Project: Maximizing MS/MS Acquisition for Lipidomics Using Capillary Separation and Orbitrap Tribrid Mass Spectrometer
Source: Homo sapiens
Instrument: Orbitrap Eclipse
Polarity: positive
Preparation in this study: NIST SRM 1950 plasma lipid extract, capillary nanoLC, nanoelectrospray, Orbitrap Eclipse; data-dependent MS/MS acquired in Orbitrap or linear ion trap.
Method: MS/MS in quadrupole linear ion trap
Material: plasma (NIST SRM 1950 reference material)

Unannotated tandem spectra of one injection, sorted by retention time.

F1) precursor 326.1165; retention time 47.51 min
309.179 / 7, 298.248 / 4, 296.082 / 4, 283.974 / 8, 255.306 / 7, 254.983 / 5,
253.191 / 5, 242.067 / 100, 224.012 / 5, 222.040 / 5, 206.933 / 4, 206.148 / 7,
183.062 / 15, 174.981 / 5, 173.182 / 4, 164.943 / 6, 121.093 / 18, 117.150 / 18,
96.942 / 6, 89.007 / 7, 88.063 / 18, 85.082 / 7, 81.053 / 5, 70.983 / 16,
68.946 / 7, 58.968 / 70, 57.001 / 23, 54.972 / 5

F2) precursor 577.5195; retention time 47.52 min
541.442 / 7, 486.170 / 8, 426.758 / 8, 387.714 / 9, 313.111 / 14, 265.329 / 72,
247.278 / 38, 239.169 / 44, 237.073 / 8, 236.201 / 16, 219.188 / 12, 151.056 / 15,
149.162 / 46, 137.141 / 8, 135.017 / 44, 125.143 / 18, 123.014 / 40, 121.024 / 42,
111.088 / 32, 109.094 / 100, 99.033 / 9, 97.024 / 72, 93.128 / 10, 85.040 / 71,
83.119 / 85, 70.981 / 42, 69.040 / 55, 67.008 / 44

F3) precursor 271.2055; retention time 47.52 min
253.150 / 14, 228.991 / 100, 201.068 / 13, 197.133 / 14, 169.054 / 12, 165.144 / 12,
159.195 / 22, 157.050 / 13, 155.032 / 11, 149.023 / 11, 147.094 / 25, 142.051 / 90,
134.885 / 14, 130.057 / 45, 123.101 / 12, 121.140 / 12, 109.030 / 18, 101.052 / 15,
97.066 / 15, 95.100 / 21, 88.046 / 37, 85.001 / 14, 83.068 / 23, 81.022 / 17,
71.007 / 22, 69.066 / 11, 56.974 / 36, 54.941 / 22

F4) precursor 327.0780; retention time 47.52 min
310.082 / 3, 266.148 / 3, 252.077 / 6, 244.285 / 3, 239.027 / 100, 234.140 / 6,
232.981 / 8, 230.205 / 4, 228.985 / 4, 227.025 / 5, 225.048 / 32, 221.074 / 88,
208.813 / 3, 175.144 / 3, 167.111 / 3, 154.018 / 5, 153.114 / 5, 149.051 / 4,
132.952 / 4, 99.034 / 25, 91.101 / 7, 89.958 / 2, 87.999 / 4, 81.019 / 3,
73.014 / 6, 70.952 / 3, 67.018 / 3, 57.019 / 12

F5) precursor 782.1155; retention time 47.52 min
599.494 / 2, 584.991 / 6, 553.023 / 16, 525.843 / 4, 510.914 / 5, 468.973 / 4,
184.086 / 100, 125.011 / 2, 87.992 / 24, 86.028 / 4

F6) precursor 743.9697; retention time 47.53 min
675.085 / 9, 625.397 / 13, 621.980 / 100, 620.975 / 20, 540.881 / 14, 540.046 / 47,
539.680 / 20, 538.826 / 18, 526.868 / 14, 512.868 / 89, 497.046 / 10, 470.875 / 10,
470.557 / 10, 469.892 / 19, 455.815 / 45, 454.678 / 12, 442.828 / 13, 436.733 / 9,
428.652 / 16, 413.907 / 16, 400.730 / 14, 399.723 / 13, 385.909 / 15, 359.042 / 10,
355.945 / 12, 355.071 / 21, 184.096 / 63, 97.040 / 11

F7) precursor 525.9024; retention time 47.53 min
483.885 / 9, 441.846 / 27, 399.802 / 100, 398.775 / 7, 371.784 / 43

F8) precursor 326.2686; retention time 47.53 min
308.082 / 3, 294.055 / 4, 291.993 / 4, 284.074 / 5, 241.937 / 100, 216.039 / 4,
205.990 / 4, 199.081 / 6, 183.083 / 11, 175.138 / 6, 164.937 / 5, 164.034 / 4,
142.095 / 4, 122.978 / 6, 121.069 / 21, 117.131 / 18, 100.063 / 3, 97.048 / 6,
94.994 / 6, 89.094 / 9, 88.045 / 20, 85.041 / 9, 83.998 / 5, 71.054 / 15,
69.035 / 10, 61.935 / 3, 59.043 / 71, 56.896 / 32

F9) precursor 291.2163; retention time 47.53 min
273.320 / 8, 263.107 / 11, 255.214 / 22, 249.017 / 12, 245.217 / 11, 232.977 / 7,
213.103 / 18, 197.070 / 49, 188.944 / 7, 179.124 / 18, 177.101 / 7, 161.173 / 8,
151.109 / 10, 148.949 / 18, 147.143 / 8, 134.962 / 16, 123.063 / 17, 121.037 / 100,
109.049 / 22, 107.012 / 8, 105.001 / 26, 100.993 / 9, 95.083 / 15, 89.058 / 15,
83.077 / 14, 71.084 / 14, 59.025 / 20, 56.933 / 47

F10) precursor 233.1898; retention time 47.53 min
215.031 / 26, 204.955 / 29, 191.143 / 42, 186.991 / 21, 177.980 / 31, 175.128 / 36,
173.013 / 41, 168.074 / 16, 163.160 / 21, 158.974 / 45, 148.983 / 51, 145.011 / 20,
134.928 / 31, 131.150 / 28, 121.104 / 48, 117.092 / 19, 107.091 / 30, 105.009 / 47,
101.130 / 18, 95.009 / 24, 91.093 / 18, 81.024 / 15, 70.960 / 13, 69.063 / 47,
66.922 / 19, 58.934 / 25, 56.908 / 100, 54.926 / 16

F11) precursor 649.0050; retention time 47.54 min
588.872 / 32, 585.020 / 20, 580.939 / 27, 548.960 / 66, 525.684 / 19, 521.764 / 42,
510.874 / 18, 507.039 / 23, 501.052 / 23, 497.870 / 18, 482.976 / 34, 481.020 / 27,
456.656 / 20, 456.252 / 20, 455.857 / 44, 442.928 / 19, 442.402 / 24, 440.997 / 31,
439.127 / 23, 413.731 / 25, 398.982 / 26, 380.697 / 38, 371.757 / 49, 356.672 / 100,
347.734 / 24, 324.801 / 27, 264.134 / 27, 95.067 / 26

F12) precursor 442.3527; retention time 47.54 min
424.470 / 3, 419.398 / 3, 389.361 / 5, 382.377 / 4, 372.289 / 4, 357.074 / 4,
353.056 / 26, 352.312 / 7, 307.079 / 3, 278.952 / 3, 259.920 / 4, 242.012 / 3,
175.014 / 7, 165.160 / 3, 147.012 / 4, 137.049 / 4, 135.063 / 3, 122.064 / 3,
110.927 / 5, 110.091 / 3, 102.107 / 30, 100.044 / 25, 99.042 / 100, 88.074 / 69,
70.984 / 4, 69.006 / 4, 58.892 / 24, 56.977 / 9

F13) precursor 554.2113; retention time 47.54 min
511.918 / 25, 469.802 / 40, 468.934 / 5, 453.875 / 4, 453.373 / 8, 437.893 / 2,
428.402 / 3, 427.986 / 26, 427.511 / 43, 426.662 / 9, 385.709 / 100, 384.721 / 31,
373.027 / 4, 357.801 / 35, 356.964 / 6, 356.120 / 3, 355.121 / 5, 302.992 / 2,
299.776 / 3, 299.055 / 5, 296.951 / 5, 241.126 / 9, 230.087 / 2, 224.983 / 7,
223.043 / 9, 221.039 / 4, 102.031 / 9, 72.995 / 2

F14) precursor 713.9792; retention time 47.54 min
604.039 / 35, 603.525 / 7, 590.110 / 30, 577.397 / 10, 576.908 / 48, 576.043 / 7,
562.935 / 14, 562.008 / 13, 540.907 / 31, 540.486 / 6, 535.799 / 7, 534.965 / 10,
513.845 / 11, 512.787 / 40, 508.930 / 100, 494.019 / 9, 481.994 / 21, 480.893 / 11,
466.804 / 55, 465.972 / 7, 439.925 / 26, 425.334 / 7, 424.865 / 74, 398.799 / 18,
397.768 / 18, 382.798 / 81, 369.759 / 8, 354.861 / 45

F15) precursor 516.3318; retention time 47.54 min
500.459 / 9, 499.354 / 11, 429.050 / 7, 385.281 / 8, 334.298 / 6, 295.006 / 10,
285.139 / 9, 284.839 / 22, 256.903 / 9, 239.106 / 73, 226.874 / 12, 224.963 / 67,
221.031 / 67, 200.023 / 9, 177.126 / 7, 149.076 / 11, 135.108 / 6, 123.092 / 7,
120.001 / 10, 119.052 / 8, 102.089 / 100, 91.085 / 24, 89.068 / 14, 88.073 / 22,
85.062 / 12, 84.072 / 6, 72.969 / 13, 70.949 / 7

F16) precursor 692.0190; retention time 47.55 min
632.201 / 13, 631.723 / 18, 585.966 / 14, 581.897 / 51, 567.829 / 14, 554.846 / 41,
550.426 / 11, 550.038 / 100, 549.221 / 12, 522.973 / 71, 509.756 / 10, 508.112 / 31,
507.691 / 29, 498.082 / 9, 480.829 / 33, 470.969 / 11, 466.736 / 19, 466.022 / 55,
441.820 / 9, 438.880 / 23, 428.445 / 10, 424.785 / 19, 423.680 / 45, 382.827 / 8,
381.098 / 13, 369.224 / 10, 356.676 / 9, 353.842 / 13

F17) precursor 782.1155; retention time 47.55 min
724.629 / 3, 585.997 / 8, 563.854 / 3, 553.962 / 15, 526.900 / 3, 484.001 / 3,
469.896 / 2, 468.937 / 3, 400.241 / 2, 392.714 / 2, 202.055 / 2, 185.080 / 12,
184.112 / 100, 86.044 / 6

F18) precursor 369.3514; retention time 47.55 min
357.727 / 33, 354.998 / 14, 303.046 / 3, 301.036 / 20, 300.203 / 4, 298.975 / 7,
285.042 / 43, 282.981 / 3, 269.044 / 7, 168.991 / 6, 167.862 / 3, 166.948 / 11,
162.098 / 2, 161.101 / 3, 150.958 / 8, 150.083 / 5, 149.045 / 16, 148.130 / 3,
147.071 / 45, 129.152 / 100, 111.026 / 81, 101.105 / 47, 91.045 / 28, 83.051 / 6,
72.942 / 30, 71.093 / 23, 56.925 / 14, 55.030 / 5

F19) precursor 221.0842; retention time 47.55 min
209.166 / 6, 208.835 / 9, 180.960 / 3, 177.026 / 6, 167.178 / 2, 163.172 / 3,
148.984 / 100, 139.054 / 3, 125.052 / 3, 121.042 / 4, 109.118 / 2, 98.958 / 4,
97.035 / 2, 95.007 / 3, 93.004 / 10, 91.970 / 3, 91.009 / 20, 75.041 / 7,
74.037 / 4, 73.030 / 22, 58.910 / 3, 57.023 / 5

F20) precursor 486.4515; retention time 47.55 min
486.446 / 28, 444.058 / 8, 426.198 / 8, 415.499 / 4, 402.823 / 16, 401.822 / 9,
395.332 / 4, 375.207 / 11, 372.671 / 6, 359.017 / 6, 358.684 / 10, 357.794 / 4,
314.298 / 6, 276.888 / 5, 274.818 / 6, 233.207 / 6, 216.892 / 8, 203.205 / 4,
175.108 / 7, 132.994 / 4, 131.067 / 5, 123.056 / 6, 102.971 / 5, 102.083 / 64,
89.888 / 4, 88.123 / 28, 60.027 / 100, 58.993 / 25

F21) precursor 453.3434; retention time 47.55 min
435.818 / 14, 435.324 / 100, 411.267 / 8, 392.401 / 5, 355.879 / 7, 337.212 / 7,
336.272 / 19, 335.899 / 6, 333.127 / 5, 332.682 / 8, 327.153 / 9, 319.149 / 4,
306.951 / 7, 298.257 / 6, 276.094 / 4, 227.188 / 4, 210.199 / 16, 209.035 / 19,
192.816 / 4, 176.157 / 4, 139.004 / 6, 102.047 / 37, 100.063 / 7, 94.985 / 4,
89.051 / 5, 85.103 / 8, 68.892 / 6, 56.929 / 9

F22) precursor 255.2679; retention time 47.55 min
219.146 / 18, 212.980 / 17, 199.044 / 34, 195.050 / 31, 185.082 / 16, 181.133 / 30,
171.153 / 28, 158.900 / 20, 157.095 / 17, 152.927 / 23, 149.184 / 32, 142.000 / 40,
135.147 / 27, 114.086 / 49, 109.117 / 37, 107.100 / 49, 98.970 / 27, 97.057 / 25,
95.024 / 24, 93.076 / 17, 88.096 / 20, 85.051 / 27, 83.051 / 63, 80.999 / 20,
71.029 / 33, 68.993 / 57, 56.966 / 100, 54.972 / 38

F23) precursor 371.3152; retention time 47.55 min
359.753 / 35, 357.352 / 14, 357.004 / 29, 355.404 / 16, 355.019 / 18, 304.969 / 11,
303.000 / 11, 300.952 / 25, 287.304 / 29, 286.861 / 90, 285.930 / 22, 284.985 / 41,
270.970 / 19, 169.003 / 11, 151.011 / 22, 148.993 / 35, 131.096 / 16, 129.010 / 36,
119.088 / 11, 110.999 / 42, 102.978 / 11, 96.959 / 15, 92.964 / 21, 91.938 / 17,
91.037 / 100, 75.078 / 17, 72.998 / 90, 70.999 / 15

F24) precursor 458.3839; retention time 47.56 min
440.098 / 9, 423.414 / 7, 406.254 / 16, 388.847 / 9, 376.055 / 8, 374.827 / 17,
358.757 / 7, 358.363 / 7, 356.837 / 10, 325.864 / 8, 315.375 / 11, 311.000 / 11,
308.210 / 53, 291.279 / 7, 251.985 / 7, 203.049 / 38, 202.215 / 13, 181.095 / 31,
168.994 / 8, 153.016 / 14, 145.105 / 8, 132.995 / 10, 127.088 / 100, 121.061 / 17,
110.974 / 7, 88.024 / 59, 74.091 / 14, 70.921 / 14

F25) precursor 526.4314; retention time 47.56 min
509.386 / 7, 485.389 / 8, 476.277 / 21, 426.683 / 9, 406.276 / 9, 385.031 / 8,
375.760 / 30, 372.774 / 9, 360.952 / 11, 327.070 / 24, 305.193 / 9, 302.129 / 12,
284.769 / 6, 239.191 / 7, 220.966 / 11, 202.086 / 17, 192.994 / 6, 184.119 / 21,
173.214 / 6, 123.097 / 15, 102.039 / 43, 100.108 / 100, 99.101 / 6, 89.013 / 24,
88.092 / 8, 83.948 / 14, 74.065 / 6, 70.944 / 9

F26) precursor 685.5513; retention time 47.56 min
667.680 / 5, 649.528 / 9, 627.546 / 5, 581.193 / 5, 571.040 / 4, 570.503 / 100,
519.869 / 4, 508.209 / 4, 430.302 / 14, 378.976 / 4, 363.103 / 5, 360.131 / 18,
358.941 / 16, 356.123 / 6, 355.123 / 21, 340.836 / 6, 284.874 / 9, 272.335 / 11,
254.264 / 6, 239.254 / 6, 225.004 / 6, 221.005 / 5, 184.168 / 5, 168.089 / 6,
149.015 / 5, 111.082 / 5, 95.035 / 11, 72.968 / 10

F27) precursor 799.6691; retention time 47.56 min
712.603 / 2, 690.538 / 3, 609.939 / 2, 509.567 / 2, 325.799 / 4, 184.089 / 100,
142.104 / 15, 102.068 / 5, 86.041 / 4

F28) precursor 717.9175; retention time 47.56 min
608.019 / 62, 580.976 / 36, 579.963 / 14, 566.124 / 18, 565.737 / 19, 551.824 / 14,
545.009 / 15, 527.738 / 14, 523.924 / 56, 516.881 / 24, 512.954 / 100, 511.917 / 14,
498.845 / 18, 495.820 / 33, 485.876 / 29, 484.854 / 18, 470.936 / 69, 443.851 / 31,
442.749 / 21, 428.828 / 84, 427.815 / 14, 414.813 / 16, 401.767 / 18, 400.811 / 26,
386.786 / 52, 384.889 / 18, 358.842 / 20, 356.822 / 14

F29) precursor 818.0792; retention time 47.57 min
719.768 / 11, 636.255 / 13, 605.949 / 12, 598.265 / 13, 594.849 / 24, 585.039 / 13,
553.309 / 26, 552.852 / 100, 527.161 / 26, 526.054 / 14, 523.776 / 16, 510.962 / 34,
508.738 / 11, 497.958 / 12, 494.578 / 12, 469.036 / 25, 456.050 / 12, 442.862 / 27,
426.815 / 35, 400.935 / 12, 385.193 / 16, 358.934 / 12, 355.723 / 14, 185.935 / 18,
185.132 / 14, 184.083 / 76, 182.147 / 14, 166.998 / 17

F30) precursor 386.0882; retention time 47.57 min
357.722 / 100, 314.188 / 4, 300.061 / 20, 299.139 / 9, 296.166 / 9, 295.023 / 5,
262.984 / 7, 245.076 / 10, 240.029 / 25, 239.103 / 18, 228.010 / 6, 226.993 / 10,
226.075 / 61, 224.992 / 53, 222.056 / 20, 221.112 / 24, 218.963 / 7, 168.024 / 5,
167.085 / 11, 149.922 / 7, 149.002 / 14, 99.939 / 3, 99.068 / 8, 92.007 / 5,
90.981 / 13, 87.968 / 4, 74.100 / 13, 73.024 / 16
